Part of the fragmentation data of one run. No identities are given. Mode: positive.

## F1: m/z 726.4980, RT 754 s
[164.0123] 100
[585.4874] 70
[683.4900] 65
[685.4473] 58
[301.1881] 57
[699.1157] 54
[587.4468] 49
[428.7810] 44
[209.1126] 37
[507.4205] 36
[521.8828] 36
[251.1877] 35
[585.5062] 35
[618.3808] 35
[120.9601] 32
[677.9528] 31
[308.0468] 30
[311.9275] 30

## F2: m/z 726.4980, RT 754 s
[687.6686] 100
[415.1592] 90
[426.0650] 88
[447.2939] 76
[165.1034] 74
[604.9705] 74
[550.4796] 72
[705.4443] 68
[95.0881] 64
[521.3730] 60
[703.2462] 60
[219.0173] 56
[234.0731] 56
[301.1031] 56
[326.0477] 56
[433.8075] 56
[563.5065] 56
[599.6493] 56

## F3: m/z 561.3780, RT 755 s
[501.3480] 100
[376.1710] 96
[311.2274] 80
[521.3169] 80
[257.1196] 57
[335.0001] 55
[511.3290] 55
[332.1726] 47
[543.4454] 47
[364.1958] 45
[484.4104] 45
[470.2771] 43
[500.4601] 43
[533.1212] 43
[197.0791] 41
[327.2433] 41
[521.3663] 41
[544.4405] 41

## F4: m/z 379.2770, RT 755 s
[256.2652] 100
[338.3432] 88
[257.2681] 18
[339.3549] 8
[257.2536] 3

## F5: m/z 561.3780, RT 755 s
[390.1294] 100
[520.2720] 96
[270.2471] 89
[499.4514] 89
[272.8547] 87
[516.1335] 70
[379.2778] 65
[289.0865] 59
[231.1021] 57
[294.0953] 57
[466.4451] 57
[284.0888] 54
[209.1418] 52
[299.9751] 52
[486.9015] 52
[521.3563] 52
[543.0140] 52
[543.4359] 52

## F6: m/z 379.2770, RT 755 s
[256.2645] 100
[338.3418] 82
[339.3467] 15
[257.2690] 5
[257.2580] 4
[257.2854] 2

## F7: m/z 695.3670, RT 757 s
[695.3701] 100
[597.4897] 36
[311.2970] 24
[406.2019] 19
[614.5242] 17
[189.1390] 15
[597.4229] 14
[628.5737] 13
[231.0270] 12
[123.0832] 12
[352.7579] 10
[563.4562] 10
[311.2840] 10
[335.2604] 9
[576.4926] 9
[624.9647] 9
[401.0822] 9
[497.4143] 9

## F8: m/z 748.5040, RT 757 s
[673.5016] 100
[505.1324] 83
[675.9114] 74
[271.1686] 70
[648.5147] 70
[319.2231] 68
[490.3412] 68
[129.0236] 57
[258.1142] 55
[540.4185] 53
[591.4003] 51
[175.1389] 49
[370.3068] 47
[529.3212] 47
[632.3656] 47
[200.1403] 45
[703.3395] 45
[193.1843] 43

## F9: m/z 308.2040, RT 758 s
[266.9928] 100
[267.0051] 88
[98.9824] 62
[250.9759] 62
[267.9999] 51
[250.9590] 50
[292.1098] 46
[119.0852] 43
[268.9613] 40
[177.0762] 39
[223.1377] 39
[184.1093] 36
[185.0153] 33
[196.1063] 33
[293.1214] 33
[198.9996] 32
[253.1006] 30
[165.0509] 29

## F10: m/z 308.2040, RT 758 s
[266.9985] 100
[250.9680] 55
[250.9803] 39
[268.0049] 19
[98.9876] 16
[251.9729] 15
[205.0826] 13
[227.1609] 13
[169.1080] 11
[268.9937] 10
[183.1062] 10
[109.1016] 10
[308.2072] 10
[221.1275] 9
[252.9444] 9
[306.2318] 9
[145.0996] 8
[189.0598] 8

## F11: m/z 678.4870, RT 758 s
[537.4833] 100
[538.5004] 34
[537.4984] 31
[538.4780] 24
[95.0875] 20
[656.4149] 19
[432.2854] 15
[678.4943] 15
[313.2782] 14
[550.3170] 14
[581.4831] 14
[601.7922] 12
[494.1242] 11
[177.0791] 10
[237.1364] 10
[363.2140] 10
[610.2709] 10
[617.5020] 10

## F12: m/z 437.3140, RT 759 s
[342.1531] 100
[173.1299] 74
[239.1547] 71
[135.0506] 65
[231.0865] 61
[333.0762] 53
[429.2687] 53
[81.0756] 47
[133.0932] 47
[195.9516] 47
[252.1056] 47
[289.2020] 47
[378.3320] 47
[420.2337] 44
[420.2225] 43
[133.0873] 41
[379.1924] 41
[135.1197] 39

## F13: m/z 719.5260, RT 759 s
[578.5237] 100
[579.5293] 26
[635.1349] 12
[577.5295] 10
[558.5027] 5
[410.3323] 5
[87.0431] 4
[593.1029] 4
[674.3728] 4
[634.1567] 4
[391.3054] 4
[590.7086] 4
[605.4531] 4
[540.5067] 3
[245.1502] 3
[379.2525] 3
[529.2040] 3
[685.4624] 3

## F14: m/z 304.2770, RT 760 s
[107.0834] 100
[91.0586] 99
[260.1499] 65
[95.0845] 59
[136.1167] 58
[79.0598] 43
[248.1587] 43
[121.1009] 40
[122.1003] 40
[177.1615] 40
[178.1699] 39
[121.1073] 32
[95.0890] 29
[135.1079] 29
[270.9697] 29
[274.1691] 28
[93.0649] 27
[215.1072] 27

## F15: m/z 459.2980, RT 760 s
[450.7234] 100
[360.1240] 77
[307.1229] 70
[145.9976] 62
[397.3437] 62
[265.1125] 60
[279.1205] 55
[259.0938] 51
[375.3344] 51
[420.2530] 51
[120.0808] 47
[228.9186] 45
[189.0500] 43
[302.9823] 43
[307.1089] 43
[416.1996] 43
[419.2858] 43
[418.3655] 40

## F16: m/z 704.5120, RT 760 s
[563.5041] 100
[564.5086] 71
[704.5096] 26
[133.0801] 10
[409.7710] 10
[688.3511] 9
[462.0620] 9
[556.3284] 9
[667.2966] 8
[222.7730] 7
[310.7213] 7
[294.2823] 7
[381.2527] 7
[569.3325] 7
[437.3001] 6
[597.4085] 6
[314.2909] 6
[509.9561] 6

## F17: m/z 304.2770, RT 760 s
[136.1162] 100
[122.1094] 94
[109.1001] 86
[121.1004] 82
[194.1007] 78
[246.1328] 75
[149.1335] 72
[234.1367] 62
[261.1253] 49
[107.0796] 48
[135.1156] 47
[93.0650] 44
[180.0620] 43
[192.1844] 43
[121.1067] 42
[83.0913] 42
[68.0639] 40
[164.1500] 40

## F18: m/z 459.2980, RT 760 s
[133.1040] 100
[387.2058] 94
[309.1798] 89
[251.0619] 83
[291.2725] 81
[419.2495] 78
[378.3127] 69
[277.1011] 67
[441.3341] 67
[89.0659] 64
[307.1024] 64
[200.0753] 56
[333.1931] 56
[301.1297] 53
[399.2467] 53
[413.2505] 53
[233.9933] 50
[291.1576] 50

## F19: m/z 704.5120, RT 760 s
[563.5045] 100
[659.4420] 17
[621.3861] 15
[277.0982] 14
[421.2990] 14
[704.5104] 13
[239.2597] 11
[253.1115] 11
[251.2043] 11
[564.5063] 10
[623.9488] 10
[437.1982] 8
[217.1927] 8
[297.2733] 8
[349.2584] 8
[532.4249] 8
[603.9060] 8
[391.1358] 7

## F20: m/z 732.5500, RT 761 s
[552.4951] 100
[570.5084] 43
[553.5076] 29
[570.5286] 21
[570.4931] 15
[571.5266] 13
[687.4395] 13
[571.5086] 13
[280.2631] 9
[516.4761] 8
[262.2606] 6
[533.2523] 6
[262.1924] 6
[604.8088] 6
[410.8383] 5
[535.5145] 5
[498.4616] 5
[405.2996] 5

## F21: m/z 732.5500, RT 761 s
[552.5020] 100
[570.5036] 53
[570.5264] 39
[553.4995] 31
[571.5109] 20
[534.4894] 13
[280.2690] 10
[554.5287] 8
[209.0839] 6
[525.5004] 5
[298.2707] 5
[673.4656] 5
[701.5240] 5
[543.3881] 4
[281.2464] 4
[294.8661] 4
[207.0924] 4
[314.2601] 3

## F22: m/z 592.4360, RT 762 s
[441.3594] 100
[547.3801] 67
[565.3276] 67
[323.9618] 65
[149.1338] 55
[574.4983] 55
[391.3524] 53
[204.1551] 51
[123.0868] 49
[333.2000] 49
[156.1387] 45
[218.9191] 43
[510.9519] 43
[223.1242] 41
[281.1425] 41
[330.2036] 41
[355.2267] 41
[407.2408] 41

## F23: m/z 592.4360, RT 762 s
[592.4299] 100
[494.3863] 54
[245.0766] 50
[248.0660] 27
[552.4652] 25
[210.1075] 23
[540.3771] 23
[448.3757] 22
[461.3046] 22
[109.0669] 21
[219.1413] 21
[327.3384] 21
[345.2012] 20
[422.7599] 20
[450.1090] 20
[528.9908] 20
[534.0475] 20
[255.1537] 19

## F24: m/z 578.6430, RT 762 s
[486.9326] 100
[537.3145] 86
[439.7844] 84
[497.9608] 62
[352.2164] 60
[409.2040] 58
[317.0562] 54
[561.4596] 54
[89.0539] 50
[123.1142] 50
[195.1004] 48
[376.3333] 48
[434.3265] 48
[189.0570] 46
[423.2172] 46
[451.3919] 46
[538.3021] 46
[319.0719] 44

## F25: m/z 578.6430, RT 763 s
[537.3014] 100
[310.2951] 94
[368.9873] 68
[401.1274] 68
[444.2812] 67
[351.1630] 50
[561.4228] 48
[149.9631] 45
[172.1141] 45
[188.1088] 45
[454.1293] 45
[524.3480] 45
[460.4040] 44
[539.3786] 44
[121.1075] 42
[448.3803] 41
[455.1962] 39
[539.3042] 39

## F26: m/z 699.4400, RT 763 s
[699.4306] 100
[642.2540] 42
[575.3704] 29
[663.5822] 28
[164.0160] 27
[225.1684] 26
[501.2029] 23
[415.2607] 21
[259.1401] 20
[250.0232] 19
[492.3038] 19
[497.2340] 19
[502.4655] 19
[171.1010] 18
[254.1236] 18
[583.4677] 18
[629.2313] 18
[120.9615] 17

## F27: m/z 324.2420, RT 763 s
[283.2632] 100
[97.0739] 60
[225.1265] 45
[87.0491] 38
[163.0431] 38
[283.2709] 35
[279.1225] 34
[127.0894] 31
[185.1339] 29
[210.0958] 27
[225.1940] 26
[255.1553] 24
[318.1870] 23
[100.0767] 22
[129.0664] 21
[265.0167] 21
[220.1620] 20
[268.0236] 20

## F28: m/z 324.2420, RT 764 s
[283.2651] 100
[185.1232] 37
[284.2835] 35
[227.0834] 32
[145.1037] 30
[110.1105] 25
[163.0735] 25
[252.0854] 22
[134.0375] 20
[142.1208] 20
[268.1676] 20
[69.0680] 19
[222.8700] 19
[294.2356] 19
[80.9433] 18
[109.0621] 18
[121.0628] 18
[179.0410] 18

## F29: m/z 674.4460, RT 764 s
[674.4553] 100
[487.3522] 13
[181.1251] 10
[486.3555] 9
[157.0924] 9
[543.2609] 9
[587.4429] 8
[633.3477] 8
[535.2632] 7
[251.1274] 7
[501.6885] 7
[575.3778] 7
[216.9236] 7
[617.4435] 7
[159.1045] 6
[319.2242] 6
[648.8281] 6
[378.3005] 6

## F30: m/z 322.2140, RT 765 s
[265.0171] 100
[181.0809] 98
[195.1209] 94
[282.2778] 88
[282.2239] 80
[145.1068] 63
[225.1570] 63
[95.0846] 57
[322.2174] 53
[149.0893] 49
[223.1567] 45
[198.1289] 43
[222.1001] 43
[109.0610] 41
[289.8888] 41
[267.0664] 39
[97.0630] 37

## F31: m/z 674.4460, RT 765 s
[336.3276] 100
[643.4472] 97
[639.5825] 92
[178.1295] 79
[291.2140] 79
[237.1566] 76
[297.1426] 76
[391.3586] 74
[319.3077] 73
[615.3319] 71
[219.1728] 68
[459.3438] 68
[319.2984] 66
[647.4670] 66
[225.0760] 63
[321.1720] 63
[586.4661] 61
[123.1201] 58

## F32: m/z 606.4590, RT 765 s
[532.3563] 100
[309.1602] 83
[489.3284] 83
[566.3934] 68
[342.3106] 66
[385.1010] 63
[570.4490] 63
[257.0695] 61
[142.9418] 59
[446.2362] 59
[519.4346] 56
[436.3487] 51
[159.0704] 49
[261.1341] 49
[265.1659] 49
[335.1866] 49
[524.9827] 49
[530.3670] 49

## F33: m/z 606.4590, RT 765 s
[206.2383] 100
[567.3826] 60
[588.5159] 60
[438.2274] 54
[216.1479] 51
[508.3403] 49
[124.0891] 44
[506.3759] 40
[596.0638] 37
[181.0822] 35
[391.1971] 35
[477.2979] 35
[495.2720] 35
[564.4278] 35
[575.3404] 35
[326.2477] 34
[564.3135] 34
[548.4390] 32

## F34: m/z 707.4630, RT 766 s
[588.4257] 100
[607.4037] 94
[314.9869] 83
[609.3826] 66
[543.4460] 46
[528.4304] 42
[319.2357] 41
[507.3312] 41
[537.2627] 38
[567.5151] 35
[236.0983] 34
[489.2980] 34
[457.3624] 32
[319.0489] 31
[538.8330] 31
[423.1947] 30
[319.2714] 28
[369.0839] 28

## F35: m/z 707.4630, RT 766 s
[707.4619] 100
[661.6982] 7
[424.3377] 5
[640.5074] 5
[332.3110] 5
[639.3336] 5
[269.1541] 4
[362.2709] 4
[659.9626] 4
[562.4808] 4
[133.1097] 4
[562.3590] 4
[343.1273] 4
[352.1953] 4
[529.3626] 4
[623.6432] 4
[560.9275] 3
[689.6653] 3

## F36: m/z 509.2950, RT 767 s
[468.3439] 100
[468.3661] 82
[467.3547] 37
[468.3854] 34
[469.3483] 33
[487.7170] 27
[191.1093] 25
[434.4262] 25
[453.3372] 22
[469.2294] 22
[474.2725] 22
[401.2817] 22
[91.0567] 21
[509.2920] 21
[89.0639] 20
[193.9941] 20
[152.1404] 18
[412.0029] 17

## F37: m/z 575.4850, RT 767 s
[265.2545] 100
[575.4911] 79
[146.1117] 56
[534.3315] 49
[430.2732] 36
[121.1037] 32
[163.1579] 32
[79.0581] 26
[153.1371] 26
[123.1234] 21
[323.2702] 20
[83.0834] 19
[239.2235] 17
[536.2418] 17
[195.0687] 15
[469.3033] 15
[111.1143] 15
[238.2153] 15

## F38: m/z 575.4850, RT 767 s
[279.1668] 100
[446.5239] 82
[317.1042] 79
[121.1024] 69
[317.2169] 63
[69.0682] 55
[502.4597] 53
[238.2406] 52
[535.2487] 52
[535.3249] 44
[176.1540] 42
[266.2478] 40
[252.1285] 38
[109.0985] 37
[536.2244] 37
[523.4469] 33
[95.0865] 29
[256.8182] 29

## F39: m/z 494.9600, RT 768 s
[455.3511] 100
[203.0851] 92
[144.9982] 64
[133.0832] 58
[413.3246] 55
[162.0998] 49
[413.2882] 47
[284.3012] 44
[311.1721] 43
[413.2629] 33
[238.1589] 29
[433.3463] 29
[295.2043] 28
[109.1005] 27
[478.3355] 27
[450.4402] 26
[173.0471] 25
[459.4098] 25

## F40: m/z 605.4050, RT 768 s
[214.9460] 100
[493.3968] 56
[401.2085] 49
[116.0845] 47
[183.0625] 46
[241.0342] 40
[325.1452] 39
[520.3352] 39
[588.4413] 39
[254.1443] 37
[286.1371] 37
[571.1632] 37
[223.1985] 35
[260.0960] 35
[265.0847] 35
[488.3665] 35
[564.4341] 35
[217.1336] 33

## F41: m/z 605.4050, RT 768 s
[605.4111] 100
[325.9809] 19
[122.1089] 18
[508.4016] 13
[81.0786] 12
[265.1655] 12
[594.7435] 11
[425.3284] 11
[565.4117] 11
[547.8693] 10
[127.0768] 9
[158.8620] 9
[395.3115] 9
[404.3571] 9
[447.3049] 9
[562.8262] 9
[455.3106] 9
[133.0794] 8

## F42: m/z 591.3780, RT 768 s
[591.3741] 100
[139.0447] 33
[436.3297] 31
[558.8371] 27
[547.3577] 26
[423.2350] 19
[110.1072] 19
[251.1443] 16
[521.2792] 15
[502.3386] 14
[562.4101] 14
[265.1407] 14
[363.2936] 13
[514.4449] 13
[417.3910] 12
[436.6572] 12
[545.4737] 12
[555.3636] 12

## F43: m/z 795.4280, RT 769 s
[795.4220] 100
[768.4913] 28
[708.9822] 24
[560.8252] 21
[778.5591] 21
[749.5018] 20
[513.2833] 18
[265.1140] 17
[751.4307] 17
[773.8935] 17
[750.3801] 15
[703.4108] 14
[760.3516] 14
[641.6113] 13
[564.2874] 13
[749.5294] 13
[174.0245] 12
[287.0903] 12

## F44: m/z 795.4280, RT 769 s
[795.4239] 100
[112.0952] 8
[533.0834] 8
[293.2224] 7
[109.1030] 7
[569.9883] 6
[659.9023] 5
[671.9841] 5
[735.5151] 5
[736.5670] 5
[512.3436] 5
[159.0845] 5
[617.5242] 5
[689.5502] 5
[446.2597] 4
[248.1023] 4
[295.0803] 4
[421.3428] 4

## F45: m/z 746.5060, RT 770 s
[413.2590] 100
[511.2868] 51
[392.1397] 49
[548.3530] 49
[703.5192] 42
[123.1216] 40
[555.3143] 40
[686.5545] 40
[521.3155] 36
[576.3307] 36
[728.5521] 36
[184.0465] 34
[264.1507] 33
[265.1672] 33
[425.2585] 33
[638.0288] 33
[129.0740] 31
[409.1157] 31

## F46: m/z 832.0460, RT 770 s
[355.0788] 100
[221.0833] 34
[281.0568] 29
[221.0925] 28
[355.0576] 23
[701.3642] 20
[281.0444] 16
[490.0606] 14
[117.0922] 14
[369.1460] 14
[546.4655] 13
[571.3309] 12
[503.1240] 11
[309.0942] 11
[594.1522] 10
[651.9374] 10
[734.0584] 10
[423.2221] 9

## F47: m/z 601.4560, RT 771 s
[475.3880] 100
[402.3388] 63
[165.0961] 55
[442.1681] 50
[561.3577] 47
[341.1959] 42
[254.2509] 37
[333.1165] 34
[589.0903] 34
[300.9611] 32
[396.0309] 32
[496.4532] 32
[519.2507] 32
[240.2385] 31
[249.1482] 31
[574.4536] 31
[417.3770] 29
[472.2564] 29

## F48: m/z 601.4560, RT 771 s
[601.4471] 100
[265.1409] 26
[323.1860] 18
[251.1525] 16
[373.2400] 16
[349.1592] 15
[329.1737] 15
[275.2395] 14
[138.9725] 14
[84.0844] 13
[420.1725] 13
[444.2747] 12
[519.2662] 12
[543.3240] 12
[93.0307] 12
[147.8324] 12
[303.1391] 12
[388.0351] 12

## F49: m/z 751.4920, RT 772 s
[282.8576] 100
[733.4237] 85
[507.2664] 41
[307.2482] 34
[521.2385] 31
[691.4658] 31
[508.6194] 30
[717.9671] 29
[583.3851] 28
[365.1595] 27
[465.2347] 25
[577.3882] 25
[705.4503] 25
[231.1571] 24
[388.1751] 24
[589.5226] 24
[550.1675] 22
[595.0977] 22

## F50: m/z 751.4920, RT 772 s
[751.4831] 100
[474.2310] 72
[178.0984] 49
[382.9684] 46
[650.6033] 46
[117.0958] 42
[723.4588] 42
[125.0563] 39
[613.1979] 39
[480.3635] 38
[595.2699] 35
[453.0275] 32
[734.3870] 32
[412.2666] 31
[353.1057] 28
[248.1232] 27
[607.5013] 27
[609.4290] 27

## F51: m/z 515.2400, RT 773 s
[224.0973] 100
[138.0333] 88
[125.0619] 51
[383.3341] 43
[277.2615] 38
[249.1299] 37
[253.0311] 37
[289.0175] 37
[350.2952] 37
[203.9493] 34
[474.3557] 34
[249.1735] 31
[419.2384] 31
[475.3085] 31
[219.2068] 29
[291.1867] 29
[434.1801] 29
[443.3085] 29

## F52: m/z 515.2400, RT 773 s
[307.1051] 100
[395.3073] 90
[87.0476] 56
[60.0636] 51
[367.2755] 42
[298.1140] 41
[415.0643] 41
[433.1628] 37
[303.2272] 34
[235.0972] 32
[272.1942] 31
[315.8610] 31
[363.1751] 31
[448.3670] 31
[497.4011] 31

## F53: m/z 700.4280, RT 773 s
[559.4579] 100
[115.0799] 74
[669.4076] 64
[227.1212] 59
[665.5111] 54
[103.0687] 44
[655.5315] 37
[164.0021] 36
[407.3465] 36
[560.4769] 34
[386.7514] 33
[265.1167] 31
[460.2759] 31
[613.9933] 31
[657.4614] 31
[116.0778] 30
[237.2143] 30
[573.3979] 30

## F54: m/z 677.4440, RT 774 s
[537.5003] 100
[537.4815] 37
[606.8816] 24
[489.3706] 18
[618.5120] 17
[344.9950] 10
[365.2093] 10
[547.4402] 10
[620.5133] 10
[618.3779] 10
[309.2703] 9
[442.8414] 9
[642.5129] 9
[87.0490] 9
[449.4095] 9
[537.5447] 9
[585.4185] 9
[596.3300] 9

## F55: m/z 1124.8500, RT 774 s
[1124.8546] 100
[1108.8162] 27
[816.3529] 20
[133.0841] 19
[175.0970] 15
[614.3375] 15
[883.0096] 11
[125.1305] 10
[947.5842] 9
[1108.6041] 9
[654.4551] 9
[521.3367] 8
[429.3750] 8
[881.8486] 7
[560.6224] 7
[617.9609] 7

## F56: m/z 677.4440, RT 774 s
[537.4893] 100
[117.0914] 12
[421.1114] 10
[421.2278] 10
[489.3531] 10
[461.3079] 10
[641.4983] 10
[331.1258] 9
[529.4669] 9
[588.4612] 9
[391.1282] 9
[604.0043] 9
[617.4425] 9
[647.4903] 8
[207.0894] 8
[618.9617] 8
[137.1045] 7
[489.3679] 7

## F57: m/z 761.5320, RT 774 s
[262.1526] 100
[687.4639] 71
[115.0794] 69
[722.2454] 69
[677.9022] 67
[356.0898] 61
[641.4369] 61
[664.5012] 61
[157.0899] 53
[491.3584] 53
[406.3040] 51
[533.3948] 51
[59.0473] 49
[267.0813] 49
[426.2391] 49
[545.3823] 49
[625.3793] 49
[440.2199] 45

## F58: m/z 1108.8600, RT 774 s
[1041.7443] 100
[977.8168] 57
[385.3788] 52
[404.3209] 50
[562.4752] 48
[573.4229] 48
[804.2169] 48
[309.2009] 43
[765.4939] 43
[867.5658] 43
[955.2429] 43
[1041.7003] 43
[1064.7672] 43
[1068.8749] 43

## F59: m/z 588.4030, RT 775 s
[286.1948] 100
[359.7484] 70
[364.3703] 45
[510.7482] 45
[263.1321] 44
[515.3287] 42
[571.4884] 42
[397.3516] 41
[149.0962] 40
[513.4278] 36
[269.1971] 34
[553.4094] 34
[311.1049] 33
[503.4107] 33
[555.3756] 33
[269.2378] 30
[527.4355] 30
[422.1372] 29

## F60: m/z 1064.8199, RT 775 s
[1048.6771] 100
[1047.5280] 46
[89.0596] 39
[605.5280] 36
[978.6501] 35
[169.1252] 32
[302.0656] 31
[950.6278] 31
[1049.4818] 30
[582.1633] 27
[554.3589] 25
[646.7229] 25
[707.0891] 25
[271.2554] 24
[614.2908] 23
[762.5119] 23
[997.6891] 23
[1020.5013] 23

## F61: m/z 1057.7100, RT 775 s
[1057.7056] 100
[1040.0422] 13
[679.4329] 8
[767.8003] 7
[405.2867] 6
[701.4398] 6
[369.1028] 6
[586.6623] 5
[1030.1766] 5
[905.9170] 4
[569.4675] 4
[705.4841] 4
[724.2300] 4
[813.1015] 4
[628.5632] 4
[528.2646] 3
[709.6784] 3
[767.3517] 3

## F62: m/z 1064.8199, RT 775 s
[771.6306] 100
[714.5742] 72
[780.0112] 65
[898.5208] 63
[616.3302] 56
[997.7248] 56
[154.0584] 54
[223.0584] 49
[486.9983] 47
[894.4340] 44
[1019.7847] 44
[99.1177] 42
[615.2817] 42
[887.4004] 42

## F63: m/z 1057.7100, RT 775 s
[1057.7039] 100
[1000.5499] 7
[475.3548] 5
[292.1590] 5
[347.1769] 4
[998.5446] 4
[627.4403] 4
[767.5324] 4
[1010.1186] 4
[1017.9233] 4
[612.3467] 3
[990.3628] 3
[1012.7252] 3
[1021.5478] 3

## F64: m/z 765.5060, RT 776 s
[765.5161] 100
[237.1281] 5
[242.8708] 4
[297.1984] 4
[349.2327] 3
[519.4406] 3
[754.9728] 3
[210.1499] 3
[449.4239] 3
[643.5208] 3
[399.2529] 3
[379.2616] 3
[699.4829] 3
[295.1873] 2
[423.2253] 2
[680.0791] 2
[748.5984] 2
[164.0019] 2

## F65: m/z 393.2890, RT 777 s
[352.3597] 100
[270.2815] 90
[341.3287] 34
[353.3662] 15
[195.1270] 12
[89.0592] 9
[97.1043] 9
[119.0608] 9
[241.0325] 9
[123.1155] 8
[193.1856] 8
[218.9659] 8
[191.1834] 7
[250.0446] 7
[311.2082] 7
[335.8345] 7
[220.1740] 6
[271.2798] 6

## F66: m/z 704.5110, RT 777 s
[563.5034] 100
[518.2825] 9
[409.2611] 8
[564.5099] 8
[563.4664] 7
[467.3251] 6
[531.4337] 6
[254.2796] 5
[503.3144] 5
[560.4033] 5
[704.5065] 5
[670.9490] 5
[690.9958] 5
[701.3958] 5
[663.5485] 4
[671.4600] 4
[670.4484] 4
[186.1192] 4

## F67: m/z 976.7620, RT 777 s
[976.7517] 100
[176.1068] 7
[161.1082] 6
[577.4224] 5
[894.9067] 5
[138.0574] 5
[932.6766] 5
[320.9889] 4
[565.8794] 4
[645.2708] 4
[884.6035] 4
[756.5406] 4
[308.9900] 4
[449.8035] 4
[707.6887] 4
[836.0777] 4
[885.4718] 4
[889.3966] 4

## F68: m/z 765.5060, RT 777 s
[598.3466] 100
[382.9354] 93
[575.6598] 93
[624.5304] 88
[181.0760] 78
[393.3002] 76
[626.4442] 76
[734.4241] 76
[87.0388] 68
[283.0773] 68
[281.1526] 66
[353.1996] 61
[732.2673] 61
[164.0159] 59
[702.5499] 59
[311.1743] 56
[177.0128] 54
[233.1687] 51

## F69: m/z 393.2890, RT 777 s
[352.3583] 100
[270.2818] 99
[353.3695] 21
[353.3536] 12
[285.2688] 12
[227.1404] 7
[251.0240] 5
[265.1697] 5
[112.0835] 5
[123.0873] 5
[271.2838] 5
[195.1207] 5
[210.1060] 5
[304.3092] 5
[137.1365] 5
[349.1748] 5
[319.1909] 5
[366.2861] 5

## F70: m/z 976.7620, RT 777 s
[976.7743] 100
[888.4307] 23
[909.6403] 16
[943.1811] 15
[516.4135] 12
[606.4012] 12
[668.7742] 11
[297.3170] 10
[595.4694] 10
[711.5727] 10
[735.4886] 10
[871.2382] 10
[930.4802] 10
[87.0442] 9
[632.3920] 9
[904.4971] 9
[425.2760] 9
[503.7058] 9

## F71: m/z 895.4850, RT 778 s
[895.4819] 100
[149.1071] 13
[501.1820] 11
[828.5897] 9
[803.5278] 8
[705.5143] 8
[216.0465] 6
[319.2200] 5
[832.5080] 5
[664.3831] 5
[852.5549] 5
[647.4774] 5
[441.2054] 4
[879.5408] 4
[89.0588] 4
[333.2086] 4
[649.5289] 4
[893.5760] 4

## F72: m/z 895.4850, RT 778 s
[895.4784] 100
[646.7238] 21
[485.1498] 9
[155.1071] 8
[616.3192] 8
[732.5438] 8
[82.0294] 8
[676.2432] 7
[658.0040] 6
[832.6780] 6
[855.5125] 6
[425.2356] 6
[828.4854] 6
[325.1596] 6
[493.4392] 6

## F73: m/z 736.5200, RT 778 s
[679.2118] 100
[573.5237] 87
[271.1409] 64
[490.3198] 52
[724.1084] 52
[366.2514] 43
[198.1231] 40
[505.3242] 40
[115.0725] 39
[383.2436] 36
[317.2638] 34
[275.2166] 33
[401.2093] 33
[406.1939] 33
[673.5803] 31
[59.0504] 30
[290.1702] 30
[364.2838] 30

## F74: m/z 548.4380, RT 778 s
[409.3566] 100
[461.3295] 94
[121.1077] 91
[423.2159] 91
[293.0313] 74
[239.2433] 72
[179.1198] 70
[109.0663] 56
[531.2458] 56
[175.1050] 52
[211.2145] 50
[365.3364] 50
[163.0755] 48
[221.1056] 48
[519.1400] 46
[237.2312] 43
[247.0374] 43
[137.1351] 41

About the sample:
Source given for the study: cover crops
Preparation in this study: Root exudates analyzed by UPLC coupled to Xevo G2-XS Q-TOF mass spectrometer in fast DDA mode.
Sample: material: root exudate
Title: CoverCrop RootExudates LCMS/MS DDA
Tags: cover crops
MassIVE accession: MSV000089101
